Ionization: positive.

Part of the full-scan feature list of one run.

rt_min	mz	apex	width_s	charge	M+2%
4.95	161.951	1.8e2	4	-	-
4.95	446.955	1.3e2	4	-	-
4.95	583.058	1.3e2	2	-	-
4.95	235.965	1.2e2	5	-	-
4.95	322.955	1.2e2	3	-	-
4.95	277.957	1.1e2	3	-	-
4.96	235.969	1.1e2	4	-	-
5.15	184.984	1.6e2	543	-	-
5.17	115.963	3.7e2	545	-	-
5.52	130.064	1.1e2	4	-	-
5.64	202.123	2.6e2	3	1	7
5.78	140.951	1.1e2	70	-	-
5.82	192.048	3.3e2	4	-	-
5.93	635.263	1.3e2	3	1	-
5.97	355.113	2.0e2	4	1	-
5.98	325.103	2.0e2	3	1	-
5.98	337.103	1.4e2	3	-	-
5.98	545.055	1.2e2	3	-	-
6.24	342.260	2.0e2	4	1	-
6.61	138.978	1.4e2	134	-	-
6.62	117.959	1.8e2	340	-	-
7.09	163.037	3.0e2	5	1	-
7.26	112.015	1.2e2	10	-	-
7.27	111.017	2.6e2	23	-	-
7.47	220.166	1.5e2	5	-	-
7.52	220.079	2.6e2	6	-	-
8.19	477.221	1.9e3	13	1	43
8.32	234.093	5.6e2	11	-	-
8.61	100.506	5.0e2	545	-	-
8.69	138.979	1.4e2	283	-	-
8.99	288.286	1.2e2	6	-	-
9.01	288.284	1.2e2	18	-	-
9.09	481.660	1.4e2	24	2	-
9.12	177.052	1.4e2	19	1	-
9.24	288.287	1.2e2	6	-	-
9.47	316.279	1.3e2	14	1	-
9.71	209.187	2.3e2	27	-	-
9.88	318.293	1.2e2	5	1	-
9.89	318.297	1.3e2	24	1	-
10.01	191.177	1.2e2	27	-	-
10.04	253.212	2.6e2	26	1	-
10.05	337.231	1.9e2	24	1	-
10.42	518.319	1.3e2	21	1	-
10.51	147.933	1.1e2	31	-	-
11.03	111.017	5.0e2	7	-	-
11.03	112.015	2.3e2	5	-	-
11.17	100.011	1.3e2	540	-	-
11.19	140.991	1.1e2	11	-	-
11.20	478.289	1.3e2	21	1	-
11.23	520.336	2.5e2	21	1	-
11.71	243.883	1.1e2	42	-	-
11.85	454.290	1.2e2	13	-	-
11.91	496.337	2.4e2	30	1	-
12.46	335.256	2.2e2	37	-	-
12.48	503.168	1.2e2	35	1	-
12.50	447.247	1.2e2	35	-	-
12.65	140.989	1.2e2	11	-	-
12.70	149.023	2.1e2	28	-	-
12.91	138.979	1.2e2	79	-	-
13.17	353.265	4.0e2	21	-	-
13.19	354.269	1.1e2	20	1	-
13.35	182.961	1.1e2	180	-	-
13.52	243.883	1.2e2	122	-	-
14.05	335.150	1.1e2	10	-	-
14.08	279.228	3.4e2	14	-	-
14.09	279.230	3.4e2	8	-	-
14.16	355.281	2.4e2	16	-	-
14.17	633.413	3.3e2	13	1	14
14.17	600.414	2.5e2	10	1	11
14.18	616.410	3.0e2	12	-	-
14.18	615.403	2.3e2	12	-	-
14.19	599.408	2.9e2	12	-	-
14.19	617.417	2.8e2	12	1	16
14.20	383.252	1.4e2	14	-	-
14.27	263.235	1.8e2	16	-	-
14.56	449.262	1.5e2	48	-	-
14.57	431.253	1.8e2	52	-	-
14.59	505.179	1.1e2	7	-	-
14.60	337.271	3.8e2	78	-	-
14.61	599.408	1.4e2	8	-	-
14.62	617.417	2.0e2	10	1	-
14.65	262.224	2.5e3	9	-	-
14.65	600.415	1.3e2	10	-	-
14.65	616.407	1.2e2	14	-	-
14.66	615.404	1.1e2	23	-	-
14.67	262.635	8.0e2	3	-	-
14.67	262.948	7.6e2	10	-	-
14.67	263.079	6.5e2	9	-	-
14.68	264.076	6.0e2	9	3	-
14.68	264.737	2.6e2	8	-	-
14.68	264.193	2.1e2	9	1	-
14.68	264.865	1.2e2	8	-	-
14.70	222.182	2.6e2	11	1	-
14.71	262.630	1.5e3	6	-	-
14.71	262.719	1.4e3	7	-	-
14.71	220.163	1.1e3	11	-	-
14.71	277.241	4.1e2	11	-	-
14.71	264.538	1.9e2	9	-	-
14.72	263.735	8.6e2	8	-	-
14.72	263.625	5.6e2	9	-	-
14.72	292.227	2.7e2	11	1	-
14.72	262.841	1.9e2	9	-	-
14.72	310.237	1.8e2	11	1	-
14.73	264.261	5.3e2	12	-	-
14.74	263.248	2.1e3	13	-	-
14.74	261.242	5.6e2	11	-	-
14.74	221.173	5.6e2	11	-	-
14.74	263.413	4.8e2	9	-	-
14.74	278.247	1.9e2	11	-	-
14.82	270.278	1.3e2	5	-	-
14.83	283.280	1.7e2	11	-	-
14.88	282.276	6.6e2	12	-	-
14.93	263.238	2.0e2	9	-	-
14.93	609.267	1.8e2	8	1	-
15.00	636.257	1.9e2	9	-	-
15.01	621.241	1.2e4	7	-	-
15.01	654.266	2.9e2	9	-	-
15.01	677.190	2.7e2	8	1	46
15.01	623.047	2.2e2	6	-	-
15.01	635.249	1.7e2	9	-	-
15.01	1240.525	1.7e2	9	-	-
15.01	625.267	1.7e2	7	-	-
15.02	622.269	8.1e3	9	1	8
15.02	669.254	4.4e2	8	1	-
15.02	622.856	3.2e2	7	-	-
15.02	687.265	2.7e2	8	-	-
15.02	624.061	2.0e2	8	2	-
15.03	1241.531	1.3e3	7	1	33
15.03	637.264	3.9e2	9	1	25
15.03	659.228	2.9e2	10	-	-
15.03	621.862	2.9e2	7	-	-
15.03	671.268	2.8e2	9	1	-
15.03	655.273	2.4e2	9	-	-
15.03	1263.515	1.9e2	7	1	43
15.03	703.258	1.8e2	8	1	-
15.03	685.248	1.6e2	7	1	-
15.03	625.067	1.4e2	7	-	-
15.03	645.259	1.2e2	10	1	-
15.04	653.259	5.5e2	8	-	-
15.04	622.004	1.8e2	2	-	-
15.04	689.278	1.3e2	8	-	-
15.04	623.552	2.1e2	5	-	-
15.04	652.251	1.1e2	9	-	-
15.04	688.268	1.1e2	8	-	-
15.05	643.252	1.0e3	9	1	-
15.05	623.855	1.6e2	8	-	-
15.06	620.257	3.1e3	11	-	-
15.06	115.965	1.1e2	40	-	-
15.07	111.017	3.5e2	29	-	-
15.07	660.232	1.2e2	10	-	-
15.11	313.269	4.3e2	10	1	6
15.11	331.280	1.3e2	9	-	-
15.18	112.015	1.4e2	25	-	-
15.18	774.512	1.3e2	4	-	-
15.20	471.245	3.0e2	37	-	-
15.22	669.288	2.1e2	7	1	25
15.23	789.495	1.1e2	7	-	-
15.24	589.241	8.5e2	8	1	-
15.25	789.490	1.2e2	23	1	24
15.26	773.514	4.1e2	30	1	17
15.27	276.266	1.8e2	9	1	-
15.27	591.249	1.3e2	8	-	-
15.28	593.270	2.6e3	7	1	11
15.28	431.253	1.7e2	25	1	-
15.29	592.264	7.0e2	8	-	-
15.30	768.558	2.1e2	27	1	21
15.30	589.478	2.1e2	14	-	-
15.33	786.490	2.0e2	9	1	21
15.34	591.255	1.2e2	5	-	-
15.37	449.262	1.3e2	24	-	-
15.46	271.271	3.3e2	7	1	-
15.52	621.264	1.4e2	4	-	-
15.56	782.566	3.3e2	26	-	-
15.56	617.421	2.5e2	7	1	16
15.56	774.513	1.4e2	13	-	-
15.56	621.273	1.2e2	7	1	-
15.56	633.412	1.2e2	7	1	-
15.57	600.413	1.1e2	6	1	16
15.58	383.255	1.1e2	5	-	-
15.58	181.120	1.1e2	6	-	-
15.61	783.569	1.9e2	23	1	-
15.64	816.509	1.1e2	13	1	21
15.64	615.494	4.1e2	12	1	20
15.65	799.531	7.5e2	12	1	17
15.66	815.504	2.1e2	14	-	-
15.67	794.575	4.2e2	12	1	-
15.67	383.328	1.3e2	7	-	-
15.68	669.288	2.3e2	4	1	15
15.69	668.282	1.1e2	6	-	-
15.77	293.243	4.3e2	6	1	-
15.86	717.565	1.4e2	10	-	-
15.88	738.544	2.0e2	10	1	-
15.89	716.563	3.1e2	10	-	-
15.89	554.512	1.5e2	11	1	-
15.92	284.291	2.5e2	7	1	-
15.96	756.554	1.8e2	13	-	-
15.96	617.422	1.7e2	5	-	-
15.97	317.207	1.3e2	6	-	-
15.97	623.284	2.4e2	6	1	-
15.97	181.120	1.4e2	6	1	-
15.98	622.273	1.4e2	6	-	-
15.98	660.432	1.3e2	3	1	-
16.00	591.495	2.6e2	10	1	14
16.00	933.634	1.8e2	11	1	13
16.01	937.584	5.0e2	12	1	19
16.01	310.306	4.5e2	6	1	-
16.01	756.550	1.8e2	20	1	-
16.01	953.557	1.3e2	12	1	-
16.02	932.628	3.5e2	11	-	-
16.16	336.322	1.2e2	4	1	-
16.17	409.377	1.3e2	16	-	-
16.20	409.380	1.4e2	9	1	-
16.23	413.373	1.6e2	8	1	-
16.24	433.328	1.6e2	7	1	-
16.24	367.332	4.1e2	9	1	-
16.24	554.510	1.3e2	4	1	-
16.24	738.548	1.3e2	4	1	-
16.25	716.565	2.8e2	5	1	-
16.27	629.274	4.4e2	6	1	-
16.28	645.251	2.3e2	6	-	-
16.29	608.688	1.3e2	5	-	-
16.30	608.268	1.2e4	3	-	-
16.30	606.804	3.9e2	4	-	-
16.30	609.292	8.6e3	6	1	-
16.30	673.286	6.3e2	6	1	16
16.30	622.279	5.9e2	6	-	-
16.30	611.747	3.5e2	3	1	13
16.30	637.269	2.9e2	6	-	-
16.30	701.283	2.0e2	5	1	53
16.30	654.274	1.6e2	6	-	-
16.30	1235.556	1.5e2	4	1	44
16.30	642.291	1.4e2	6	-	-
16.30	685.283	1.3e2	6	1	-
16.30	595.251	1.3e2	5	-	-
16.31	607.865	8.4e3	4	-	-
16.31	608.002	8.2e3	5	-	-
16.31	608.856	7.9e3	3	1	-
16.31	610.057	5.8e3	4	2	-
16.31	606.276	4.2e3	7	-	-
16.31	609.552	4.0e3	5	-	-
16.31	1213.568	3.6e3	5	1	34
16.31	639.279	2.4e3	6	1	19
16.31	655.275	1.7e3	6	1	26
16.31	623.286	1.0e3	5	1	15
16.31	610.755	9.4e2	4	2	-
16.31	671.271	4.5e2	6	1	-
16.31	638.275	4.3e2	6	-	-
16.31	689.279	3.8e2	6	1	24
16.31	605.273	3.5e2	8	-	-
16.31	612.258	2.6e2	5	-	-
16.31	701.279	2.4e2	6	-	-
16.31	667.277	2.3e2	6	1	41
16.31	612.045	2.2e2	4	-	-
16.31	694.284	2.1e2	6	-	-
16.31	608.539	2.0e2	3	-	-
16.31	705.276	1.9e2	6	1	40
16.31	1229.565	1.8e2	5	1	34
16.31	695.284	1.6e2	5	-	-
16.31	1212.567	1.3e2	6	-	-
16.31	696.292	1.3e2	6	1	-
16.31	678.283	1.2e2	5	-	-
16.31	1257.564	1.1e2	5	1	49
16.32	651.280	1.7e3	6	1	15
16.32	621.272	5.7e2	7	-	-
16.32	687.270	1.6e2	7	1	-
16.32	683.275	1.4e2	7	-	-
16.32	668.277	1.2e2	5	-	-
16.37	585.447	9.4e2	5	1	13
16.37	926.581	7.4e2	5	1	19
16.37	931.536	4.8e2	5	1	21
16.37	947.511	1.7e2	6	1	29
16.37	554.509	1.6e2	8	1	-
16.37	905.482	1.1e2	5	-	-
16.38	716.563	3.0e2	8	1	-
16.40	900.524	1.4e2	5	1	20
16.58	345.241	3.8e2	7	1	-
16.62	101.068	6.0e2	129	-	-
16.64	377.215	1.5e2	5	1	-
16.65	377.212	1.2e2	6	1	-
16.66	392.281	4.8e2	6	-	-
16.67	391.276	1.4e3	4	1	-
16.67	149.021	2.7e2	5	-	-
16.67	279.156	1.5e2	5	1	-
16.69	371.309	7.0e2	5	1	5
16.94	738.476	2.4e2	3	-	-
16.94	698.446	1.7e2	2	-	-
16.95	764.526	2.2e3	8	1	-
16.95	785.458	3.0e2	8	1	24
16.95	770.486	2.7e2	7	1	-
16.95	541.388	1.5e2	8	1	25
16.95	501.353	1.5e2	8	1	-
16.96	585.442	5.2e3	5	1	12
16.96	335.253	5.9e2	4	1	11
16.96	853.400	4.0e2	6	1	107
16.96	308.224	1.3e2	5	-	-
16.97	792.560	4.1e2	5	1	14
16.97	790.545	3.2e2	4	1	-
16.98	307.222	5.4e2	5	1	-
16.98	567.437	5.1e2	5	1	10
16.98	729.489	1.1e2	4	1	-
16.99	856.403	1.7e2	6	1	-
16.99	588.453	1.2e2	4	-	-
17.00	766.531	3.3e2	8	1	-
17.01	769.485	5.0e2	7	-	-
17.01	541.382	1.6e2	5	-	-
17.01	338.333	1.6e3	5	1	-
17.02	738.475	2.9e2	5	1	14
17.03	698.443	1.9e2	5	1	16
17.03	658.414	1.2e2	5	1	16
17.03	952.594	1.1e2	6	1	-
17.05	610.184	1.2e2	5	1	44
17.12	517.294	1.5e2	10	1	-
17.15	954.612	5.5e2	14	1	23
17.15	519.294	1.6e2	10	-	-
17.15	959.568	1.4e2	13	1	23
17.16	613.480	6.3e2	11	1	13
17.16	975.544	1.2e2	11	1	31
17.17	928.564	1.2e2	20	-	-
17.26	149.930	3.6e2	48	1	-
17.40	147.930	3.8e2	48	1	-
17.44	766.541	9.4e2	3	1	15
17.44	587.462	8.5e2	4	1	11
17.44	771.505	1.7e2	4	-	-
17.44	787.474	1.6e2	4	-	-
17.45	771.494	1.5e2	5	-	-
17.49	820.588	1.5e2	4	1	20
17.50	613.477	2.5e3	4	1	14
17.50	792.557	1.6e3	5	1	15
17.50	335.254	3.9e2	5	1	-
17.50	797.517	3.1e2	5	1	-
17.50	813.489	2.5e2	5	1	24
17.50	595.473	1.8e2	4	1	-
17.50	818.572	1.1e2	5	1	-
17.50	881.429	2.2e2	5	1	102
17.50	569.418	1.7e2	4	1	19
17.50	726.469	1.4e2	7	1	-
17.50	529.385	1.3e2	5	1	-
17.50	686.442	1.2e2	6	-	-
17.50	489.354	1.1e2	6	1	-
17.51	595.463	1.6e2	4	1	-
17.51	726.479	1.5e2	6	1	-
17.59	102.126	4.4e2	5	1	-
17.60	144.981	1.3e2	11	-	-
17.72	429.368	2.3e2	5	1	-
17.80	959.560	4.1e3	2	1	-
17.80	754.539	1.8e3	2	-	-
17.80	732.558	7.5e2	3	1	19
17.81	732.553	7.0e2	4	1	21
17.81	111.017	6.5e2	6	-	-
17.81	293.880	5.5e2	3	-	-
17.81	834.481	4.0e2	2	1	-
17.81	112.016	3.0e2	7	-	-
17.81	570.501	3.0e2	3	1	-
17.81	1041.504	3.0e2	2	-	-
17.81	613.476	2.9e2	4	1	-
17.81	302.892	2.7e2	3	-	-
17.81	780.542	2.7e2	3	1	-
17.81	116.956	2.0e2	3	-	-
17.81	757.550	1.9e2	3	-	-
17.81	863.523	1.2e2	2	-	-
17.81	111.521	1.2e2	5	-	-
17.82	100.505	1.2e3	5	-	-
17.82	250.858	8.2e2	2	-	-
17.82	145.953	7.7e2	3	-	-
17.82	497.242	7.3e2	3	2	-
17.82	101.965	6.8e2	4	-	-
17.82	252.855	6.4e2	2	-	-
17.82	140.992	5.9e2	3	-	-
17.82	186.980	5.8e2	5	1	-
17.82	498.243	4.8e2	3	-	-
17.82	142.991	4.4e2	3	-	-
17.82	659.357	3.4e2	3	-	-
17.82	114.958	3.3e2	4	-	-
17.82	141.985	3.2e2	2	-	-
17.82	295.878	3.1e2	2	-	-
17.82	394.732	3.0e2	2	-	-
17.82	101.507	2.9e2	5	-	-
17.82	372.790	2.7e2	2	-	-
17.82	101.010	2.4e2	4	-	-
17.82	370.795	2.3e2	2	-	-
17.82	263.888	2.0e2	3	-	-
17.82	395.732	1.7e2	2	-	-
17.82	548.204	1.5e2	2	-	-
17.82	614.478	1.4e2	3	-	-
17.82	185.987	1.3e2	3	-	-
17.82	335.145	1.3e2	3	-	-
17.82	313.901	1.2e2	6	1	-
17.83	143.955	1.2e3	4	-	-
17.83	184.981	9.6e2	4	-	-
17.83	115.961	8.0e2	8	-	-
17.83	139.986	6.1e2	5	-	-
17.83	117.959	5.2e2	4	1	21
17.83	138.976	5.1e2	5	-	-
17.83	133.976	2.3e2	3	-	-
17.83	274.898	1.9e2	4	-	-
17.83	103.961	1.8e2	5	-	-
17.83	248.861	1.2e2	3	-	-
17.83	289.882	1.1e2	2	-	-
17.83	135.973	1.1e2	4	-	-
17.83	100.013	2.3e2	8	-	-
